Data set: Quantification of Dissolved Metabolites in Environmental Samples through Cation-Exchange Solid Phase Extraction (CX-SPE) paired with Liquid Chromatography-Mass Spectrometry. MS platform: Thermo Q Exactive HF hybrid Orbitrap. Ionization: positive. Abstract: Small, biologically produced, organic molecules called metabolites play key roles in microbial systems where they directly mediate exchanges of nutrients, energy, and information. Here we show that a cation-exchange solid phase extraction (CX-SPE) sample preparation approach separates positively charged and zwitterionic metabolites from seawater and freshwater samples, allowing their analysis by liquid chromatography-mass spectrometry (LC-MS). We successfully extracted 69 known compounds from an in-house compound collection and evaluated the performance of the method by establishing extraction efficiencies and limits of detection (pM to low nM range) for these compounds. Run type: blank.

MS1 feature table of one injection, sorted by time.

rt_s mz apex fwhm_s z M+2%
23 158.081 1.6e4 7 - -
23 181.109 1.4e4 9 - -
24 145.076 2.0e4 22 - -
25 411.261 2.6e4 81 - -
25 164.118 2.0e4 40 - -
25 394.234 1.3e4 5 - -
27 89.108 8.8e4 53 - -
27 211.294 2.1e4 7 - -
27 249.124 1.9e4 64 - -
27 88.059 1.8e4 11 - -
27 176.118 1.7e4 6 - -
27 230.118 1.7e4 6 - -
27 138.055 1.6e4 18 - -
27 226.211 1.6e4 14 - -
28 251.055 1.8e4 7 - -
29 101.079 2.3e4 57 - -
29 220.170 2.0e4 24 - -
30 256.059 6.0e4 68 - -
30 124.112 1.7e4 5 - -
31 335.978 1.9e4 35 - -
31 215.103 1.5e4 15 - -
32 439.211 1.6e4 12 - -
35 140.986 2.4e4 40 - -
35 461.273 2.0e4 11 - -
35 193.159 1.6e4 20 - -
35 121.076 1.5e4 8 - -
36 484.058 3.3e4 130 - -
36 467.147 2.4e4 73 - -
36 180.113 2.2e4 33 - -
36 179.035 1.8e4 8 - -
36 228.215 1.7e4 25 - -
36 251.055 1.7e4 20 - -
36 370.186 1.6e4 9 - -
37 445.383 4.8e4 59 - -
37 399.972 2.5e4 82 - -
37 130.123 2.2e4 72 - -
37 255.207 1.9e4 71 - -
37 112.095 1.9e4 13 - -
37 115.095 1.5e4 7 - -
38 505.120 2.7e4 69 - -
